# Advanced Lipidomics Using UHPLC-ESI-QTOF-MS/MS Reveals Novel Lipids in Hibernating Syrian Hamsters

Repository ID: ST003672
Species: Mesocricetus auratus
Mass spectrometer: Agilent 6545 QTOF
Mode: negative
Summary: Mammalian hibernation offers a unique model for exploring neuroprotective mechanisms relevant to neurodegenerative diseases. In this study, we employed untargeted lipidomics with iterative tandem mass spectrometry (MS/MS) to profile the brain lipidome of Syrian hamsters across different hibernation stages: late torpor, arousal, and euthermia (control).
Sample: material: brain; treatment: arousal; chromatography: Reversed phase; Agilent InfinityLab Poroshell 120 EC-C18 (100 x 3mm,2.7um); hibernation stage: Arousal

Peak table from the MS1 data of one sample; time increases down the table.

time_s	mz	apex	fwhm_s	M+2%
155	411.230	3.3e3	4	-
155	549.241	2.8e3	4	-
155	369.242	2.5e3	5	-
155	711.458	2.2e3	3	-
155	711.522	1.9e3	4	22
155	423.191	1.8e3	3	-
155	301.380	1.4e3	3	-
155	709.525	1.3e3	4	-
155	631.244	1.3e3	5	-
155	231.211	1.2e3	3	-
155	793.460	1.1e3	3	-
155	439.207	1.0e3	5	-
155	361.191	1.0e3	4	-
155	410.233	9.3e2	5	-
155	798.565	5.1e3	3	15
155	529.400	2.8e3	4	-
155	325.213	1.9e3	4	-
155	642.485	1.8e3	4	-
155	285.221	1.8e3	3	-
155	880.568	1.8e3	3	-
155	592.304	1.5e3	4	-
155	680.341	1.0e3	5	-
156	636.349	8.1e3	5	11
156	339.253	2.9e3	4	-
156	425.326	2.3e3	4	-
156	491.239	2.1e3	5	27
156	604.361	1.4e3	4	-
156	662.361	1.1e3	4	-
156	962.569	1.0e3	3	-
156	618.303	1.0e3	4	-
156	718.352	2.9e3	5	-
156	319.229	2.8e3	5	-
156	518.289	1.1e3	4	-
156	800.356	1.1e3	5	-
156	682.357	9.7e2	5	-
156	674.304	9.5e2	4	-
157	622.371	1.8e3	4	-
157	568.325	1.6e3	4	-
157	582.341	1.1e3	6	-
158	502.293	1.5e3	5	-
158	443.301	3.7e3	4	23
158	526.293	1.6e3	4	-
158	298.246	1.0e3	7	-
159	323.259	1.6e3	4	-
159	962.488	1.0e3	24	-
159	499.342	9.5e2	6	-
159	321.244	2.9e3	4	-
159	599.320	1.1e3	3	-
160	377.216	2.1e3	4	66
160	443.239	1.3e3	5	-
160	636.387	3.3e3	4	-
160	395.239	1.1e3	3	-
160	347.241	1.0e3	3	-
160	664.280	1.0e3	5	-
161	576.269	1.6e3	4	-
161	407.315	1.2e3	3	-
161	500.275	1.2e3	4	-
161	931.578	1.0e3	3	-
161	455.300	1.0e3	4	-
161	642.299	4.6e3	4	-
161	534.281	4.1e3	4	8
161	586.290	1.8e3	4	-
161	598.251	1.3e3	4	-
161	957.594	1.2e3	3	-
161	419.315	1.1e3	3	-
161	806.305	1.0e3	4	-
161	979.576	1.0e3	3	-
161	698.286	1.0e3	3	-
161	953.560	9.4e2	2	-
161	680.255	9.3e2	5	-
162	447.310	3.0e3	4	-
162	305.215	2.5e3	18	-
162	291.232	2.0e3	3	-
162	616.283	2.0e3	4	-
162	724.302	1.7e3	5	-
162	504.309	1.1e3	3	-
162	430.296	2.7e3	3	-
162	449.325	1.2e3	4	-
163	431.301	1.4e3	4	-
164	354.300	1.2e3	4	-
165	390.268	3.1e3	3	26
165	479.319	2.2e3	4	-
165	610.313	1.1e3	4	-
166	353.269	1.8e3	4	-
166	729.382	1.2e3	5	-
166	517.255	1.1e3	4	-
166	662.365	4.6e3	4	17
166	744.367	2.0e3	4	-
166	407.257	1.8e3	4	-
166	606.355	9.9e2	5	-
167	346.274	2.0e3	4	-
167	826.371	1.0e3	4	-
167	382.295	4.5e3	4	-
167	469.316	4.2e3	5	-
167	616.322	2.4e3	4	-
167	325.274	1.9e3	11	-
168	305.248	8.0e3	4	-
168	602.307	2.7e3	4	-
168	322.275	9.4e2	3	-
168	370.296	4.2e3	3	-
